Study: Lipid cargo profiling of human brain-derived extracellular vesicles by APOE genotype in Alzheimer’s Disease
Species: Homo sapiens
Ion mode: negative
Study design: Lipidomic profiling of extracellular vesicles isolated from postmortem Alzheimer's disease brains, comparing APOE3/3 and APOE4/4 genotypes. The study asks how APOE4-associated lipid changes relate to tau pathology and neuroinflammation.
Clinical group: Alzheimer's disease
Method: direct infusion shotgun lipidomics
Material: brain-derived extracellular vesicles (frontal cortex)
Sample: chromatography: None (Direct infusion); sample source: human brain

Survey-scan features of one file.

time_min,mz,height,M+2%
1.98,671.596,6.1e4,-
1.98,930.536,5.3e4,-
1.99,830.520,7.8e4,-
1.99,780.592,7.8e4,-
1.99,761.554,7.3e4,-
1.99,886.510,6.4e4,-
2.00,851.564,7.4e4,-
2.00,698.605,7.1e4,-
2.00,872.640,7.0e4,-
2.00,832.609,6.6e4,-
2.01,805.522,7.0e4,-
2.01,627.561,6.8e4,-
2.02,842.550,7.9e4,-
2.02,845.538,5.3e4,-
2.03,594.380,7.4e4,-
2.03,881.502,7.3e4,-
2.03,874.675,7.0e4,-
2.03,783.537,6.6e4,-
2.04,760.950,7.7e4,-
2.04,799.566,7.0e4,-
2.06,699.982,6.6e4,-
2.07,661.548,7.2e4,-
2.08,764.538,7.1e4,-
2.08,936.844,6.8e4,-
2.08,954.929,6.6e4,-
2.08,566.443,6.2e4,-
2.08,736.488,7.3e4,-
2.08,581.435,7.0e4,-
2.08,845.612,6.9e4,-
2.08,846.622,6.5e4,-
2.08,770.365,6.0e4,-
2.10,554.955,7.3e4,-
2.10,802.541,7.1e4,-
2.10,804.956,6.3e4,-
2.11,874.675,6.9e4,-
2.11,868.565,6.8e4,-
2.15,715.510,5.0e4,-
2.15,641.351,7.0e4,-
2.16,916.522,6.8e4,-
2.16,799.567,6.2e4,-
2.17,870.624,7.7e4,-
2.17,594.342,7.4e4,-
2.17,585.435,7.1e4,-
2.17,821.858,6.4e4,-
2.17,815.528,6.4e4,-
2.17,582.237,6.0e4,-
2.18,729.528,7.2e4,-
2.18,661.548,7.1e4,-
2.18,790.504,6.6e4,-
2.18,799.533,5.9e4,-
2.18,891.690,5.8e4,-
2.19,859.629,7.7e4,-
2.19,781.523,6.5e4,-
2.20,776.944,6.9e4,-
2.20,634.337,6.8e4,-
2.21,830.553,7.9e4,-
2.21,870.660,7.4e4,-
2.21,851.564,7.0e4,-
2.22,671.596,8.0e4,-
2.23,756.519,7.7e4,-
2.24,676.949,7.5e4,-
2.24,564.295,6.8e4,-
2.24,614.529,6.7e4,-
2.24,715.511,5.8e4,-
2.25,823.567,6.7e4,-
2.26,868.953,5.9e4,-
2.26,709.442,5.9e4,-
2.28,818.549,7.5e4,-
2.28,554.955,7.1e4,-
2.28,813.585,6.8e4,-
2.29,655.564,6.9e4,-
2.29,821.858,6.2e4,-
2.29,914.505,6.1e4,-
2.29,780.591,5.3e4,-
2.30,968.946,6.5e4,-
2.31,653.493,7.8e4,-
2.31,909.641,7.8e4,-
2.31,743.488,7.6e4,-
2.31,585.435,6.4e4,-
2.32,729.528,7.1e4,-
2.32,772.518,6.5e4,-
2.33,872.641,6.5e4,-
2.34,727.529,7.3e4,-
2.34,870.515,7.3e4,-
2.35,916.523,7.0e4,-
2.35,805.545,6.5e4,-
2.35,580.363,5.9e4,-
2.35,652.480,5.8e4,-
2.35,800.508,7.7e4,-
2.35,906.661,7.7e4,-
2.35,854.556,6.0e4,-
2.36,847.627,7.1e4,-
2.36,876.938,6.8e4,-
2.36,768.958,5.8e4,-
2.38,920.927,7.7e4,-
2.38,851.564,6.8e4,-
2.39,939.837,7.1e4,-
2.39,745.523,7.0e4,-
2.39,916.619,6.8e4,-
2.39,856.645,6.8e4,-
2.40,819.520,7.1e4,-
2.40,776.524,7.0e4,-
2.40,724.529,6.9e4,-
2.40,856.500,6.3e4,-
2.40,567.437,6.2e4,-
2.41,787.856,6.5e4,-
2.42,912.568,7.7e4,-
2.42,570.466,7.4e4,-
2.42,622.373,7.3e4,-
2.42,859.628,7.6e4,-
2.42,899.531,7.1e4,-
2.42,937.943,5.6e4,-
2.43,554.954,7.3e4,-
2.43,585.435,7.3e4,-
2.43,601.324,6.9e4,-
2.43,879.672,6.1e4,-
2.44,781.538,6.6e4,-
2.45,842.550,7.9e4,-
2.45,776.944,7.0e4,-
2.45,580.363,6.1e4,-
2.46,828.539,7.5e4,-
2.46,661.548,7.2e4,-
2.46,845.612,6.8e4,-
2.47,557.308,6.7e4,-
2.47,676.949,6.4e4,-
2.48,954.930,6.1e4,-
2.49,881.501,7.3e4,-
2.49,805.522,5.2e4,-
2.51,564.295,6.0e4,-
2.52,914.506,6.4e4,-
2.52,821.858,6.2e4,-
2.53,656.512,7.4e4,-
2.53,954.844,6.5e4,-
2.54,876.590,7.3e4,-
2.54,724.530,7.2e4,-
2.54,842.551,6.6e4,-
2.56,625.945,6.2e4,-
2.56,776.524,7.5e4,-
2.57,854.936,7.3e4,-
2.57,580.964,5.7e4,-
2.58,859.628,7.8e4,-
2.58,686.605,7.6e4,-
2.58,876.938,7.5e4,-
2.58,870.661,7.3e4,-
2.58,810.493,7.0e4,-
2.58,886.509,5.9e4,-
2.59,727.529,7.6e4,-
2.59,830.630,7.0e4,-
2.59,655.564,6.8e4,-
2.59,805.543,6.2e4,-
2.61,567.437,6.3e4,-
2.63,879.671,7.8e4,-
2.63,661.548,7.8e4,-
2.63,870.515,7.7e4,-
2.63,872.640,7.7e4,-
2.63,934.944,7.6e4,-
2.63,737.511,7.2e4,-
2.63,608.321,6.9e4,-
2.64,827.564,7.9e4,-
2.64,920.927,7.8e4,-
2.64,902.937,6.7e4,-
2.64,950.533,6.5e4,-
2.65,690.946,7.0e4,-
2.65,720.941,6.6e4,-
2.66,874.675,7.0e4,-
2.66,823.567,5.9e4,-
2.67,835.647,7.6e4,-
2.67,954.844,6.1e4,-
2.68,859.628,6.6e4,-
2.69,653.493,6.1e4,-
2.70,661.548,5.3e4,-
2.71,580.363,6.8e4,-
2.71,682.509,6.7e4,-
2.71,837.625,6.6e4,-
2.72,745.523,7.9e4,-
2.72,876.590,7.6e4,-
2.72,743.488,6.6e4,-
2.72,870.515,6.3e4,-
2.74,803.582,7.7e4,-
2.74,631.509,7.3e4,-
2.74,724.530,5.5e4,-
2.75,567.437,5.9e4,-
2.77,650.368,7.1e4,-
2.77,896.567,6.8e4,-
2.77,805.544,6.5e4,-
2.78,756.520,7.6e4,-
2.78,641.351,6.8e4,-
2.78,914.505,6.7e4,-
2.78,671.596,6.2e4,-
2.79,899.511,7.7e4,-
2.79,782.570,7.0e4,-
2.79,698.605,7.0e4,-
2.79,729.545,6.4e4,-
2.79,828.538,5.9e4,-
2.80,627.532,7.8e4,-
2.80,886.510,7.8e4,-
2.80,860.539,7.4e4,-
2.80,920.927,7.3e4,-
2.80,798.566,6.9e4,-
2.80,838.525,6.9e4,-
2.80,939.838,6.4e4,-
2.80,658.573,6.4e4,-
2.81,655.564,7.8e4,-
2.81,808.528,7.8e4,-
2.81,916.521,7.4e4,-
2.81,912.570,7.4e4,-
2.81,833.649,7.1e4,-
2.81,736.406,6.9e4,-
2.81,823.567,6.5e4,-
2.81,879.671,6.3e4,-
2.81,975.837,5.2e4,-
2.82,622.373,4.9e4,-
2.83,904.950,5.9e4,-
2.87,876.938,7.6e4,-
2.88,902.937,7.6e4,-
2.88,899.532,6.6e4,-
2.88,601.324,5.4e4,-
2.89,696.374,6.6e4,-
2.89,585.435,5.4e4,-
2.90,678.400,5.4e4,-
2.91,827.565,5.4e4,-
2.92,795.598,7.5e4,-
2.92,668.379,6.6e4,-
2.92,896.494,6.1e4,-
2.92,656.512,5.7e4,-
2.93,868.607,7.0e4,-
2.93,931.639,5.7e4,-
2.93,724.530,5.6e4,-
2.93,854.555,5.4e4,-
2.94,881.502,7.5e4,-
2.94,880.611,6.6e4,-
2.95,798.566,7.6e4,-
2.95,954.844,7.0e4,-
2.95,594.342,6.5e4,-
2.95,690.947,6.3e4,-
2.96,904.950,6.4e4,-
2.96,727.529,5.8e4,-
2.96,886.509,5.7e4,-
2.97,699.981,7.3e4,-
2.97,896.567,5.7e4,-
2.97,630.208,6.2e4,-
2.99,842.551,6.3e4,-
3.01,763.511,7.5e4,-
3.01,916.522,6.1e4,-
3.02,776.944,7.5e4,-
3.02,912.569,5.7e4,-
3.02,742.497,5.7e4,-
3.03,583.288,7.8e4,-
3.03,787.856,7.7e4,-
3.03,870.515,7.5e4,-
3.03,867.523,7.5e4,-
3.03,898.546,7.3e4,-
3.03,870.624,7.1e4,-
3.03,557.309,6.6e4,-
3.03,698.604,6.4e4,-
3.03,912.489,5.5e4,-
3.04,729.564,7.9e4,-
3.04,627.477,7.0e4,-
3.04,782.570,6.0e4,-
3.04,696.374,5.7e4,-
3.04,648.353,5.3e4,-
3.04,725.514,5.2e4,-
3.04,727.492,6.8e4,-
3.04,720.941,6.3e4,-
3.04,805.522,6.1e4,-
3.05,610.452,6.4e4,-
3.05,674.368,5.7e4,-
3.05,883.518,5.4e4,-
3.06,828.539,7.9e4,-
3.06,920.926,7.3e4,-
3.06,745.523,7.0e4,-
3.06,902.549,6.5e4,-
3.06,580.964,6.1e4,-
3.06,601.324,5.4e4,-
3.07,934.944,6.4e4,-
3.08,554.955,6.4e4,-
3.08,914.505,6.0e4,-
3.09,570.466,5.8e4,-
3.09,622.373,5.3e4,-
3.11,781.538,7.3e4,-
3.11,769.573,5.4e4,-
3.12,909.641,5.1e4,-
3.13,826.559,7.5e4,-
3.13,703.507,7.3e4,-
3.14,727.530,7.5e4,-
3.14,564.295,5.3e4,-
3.16,870.624,7.5e4,-
3.17,896.494,6.2e4,-
3.18,729.545,7.1e4,-
3.18,763.511,5.8e4,-
3.18,805.523,5.6e4,-
3.19,818.629,7.6e4,-
3.19,912.567,7.1e4,-
3.19,650.368,6.9e4,-
3.19,866.660,6.7e4,-
3.19,625.946,5.7e4,-
3.20,783.537,7.0e4,-
3.20,711.627,5.8e4,-
3.21,594.342,7.7e4,-
3.21,742.334,6.4e4,-
3.21,854.556,5.9e4,-
3.21,777.529,5.5e4,-
3.22,805.544,7.1e4,-
3.22,715.005,7.1e4,-
3.22,782.569,7.0e4,-
3.22,736.406,6.5e4,-
3.23,725.514,6.7e4,-
3.24,763.511,7.5e4,-
3.24,630.208,7.3e4,-
3.24,559.287,6.2e4,-
3.24,931.639,5.7e4,-
3.24,743.488,6.1e4,-
3.24,841.537,5.6e4,-
3.26,845.538,7.5e4,-
3.28,871.536,7.8e4,-
3.28,781.522,7.7e4,-
3.28,627.477,7.3e4,-
3.28,795.598,7.2e4,-
3.28,878.631,6.8e4,-
3.28,872.641,6.6e4,-
3.28,854.936,6.4e4,-
3.29,909.644,7.6e4,-
3.29,727.529,6.1e4,-
3.30,975.923,7.6e4,-
3.30,650.368,6.5e4,-
3.30,660.450,6.4e4,-
3.31,729.528,7.3e4,-
3.31,655.564,7.8e4,-
3.31,828.578,7.7e4,-
3.31,916.521,7.2e4,-
3.31,954.844,6.8e4,-
3.31,833.649,6.7e4,-
3.31,700.486,6.6e4,-
3.31,896.566,6.5e4,-
3.31,606.379,6.4e4,-
3.31,814.598,6.0e4,-
3.31,559.287,5.5e4,-
3.32,658.573,7.3e4,-
3.32,703.507,7.1e4,-
3.32,729.545,6.9e4,-
3.32,631.509,6.9e4,-
3.32,668.380,6.7e4,-
3.32,809.939,6.5e4,-
3.33,854.556,5.1e4,-
3.36,736.406,6.6e4,-
3.37,553.277,7.0e4,-
3.37,896.494,6.0e4,-
3.38,906.661,7.3e4,-
3.38,660.450,6.9e4,-
3.38,954.929,6.8e4,-
3.38,782.570,6.6e4,-
3.40,614.529,6.8e4,-
3.40,899.531,5.6e4,-
3.41,859.936,7.2e4,-
3.41,575.948,7.0e4,-
3.41,896.567,6.3e4,-
3.43,813.584,7.0e4,-
3.44,760.443,7.9e4,-
3.44,912.570,7.5e4,-
3.44,680.958,7.1e4,-
3.44,870.515,6.8e4,-
3.44,610.452,6.6e4,-
3.45,691.947,6.9e4,-
3.45,668.379,5.6e4,-
3.46,788.581,6.2e4,-
3.47,736.406,7.1e4,-
3.47,856.535,7.0e4,-
3.48,763.511,7.8e4,-
3.48,859.523,6.0e4,-
3.50,896.494,6.5e4,-
3.51,916.523,7.1e4,-
3.51,715.510,6.0e4,-
3.52,742.498,6.9e4,-
3.52,828.578,6.8e4,-
3.52,741.505,6.5e4,-
3.52,610.452,7.5e4,-
3.52,800.509,7.4e4,-
3.52,674.368,7.1e4,-
3.52,808.528,6.5e4,-
3.52,833.649,5.8e4,-
3.52,594.882,5.3e4,-
3.53,930.536,6.7e4,-
3.53,741.943,6.7e4,-
3.53,845.538,5.2e4,-
3.54,627.533,6.7e4,-
3.54,650.368,5.3e4,-
3.57,693.446,6.9e4,-
3.60,593.452,5.6e4,-
3.60,976.932,5.5e4,-
3.60,984.828,5.1e4,-
3.61,782.569,7.0e4,-
3.61,564.295,7.0e4,-
3.61,845.612,5.5e4,-
3.62,622.373,6.3e4,-
3.62,899.512,6.2e4,-
3.63,584.952,6.4e4,-
3.64,906.661,6.9e4,-
3.64,856.498,6.2e4,-
3.65,658.573,7.9e4,-
3.65,871.536,7.6e4,-
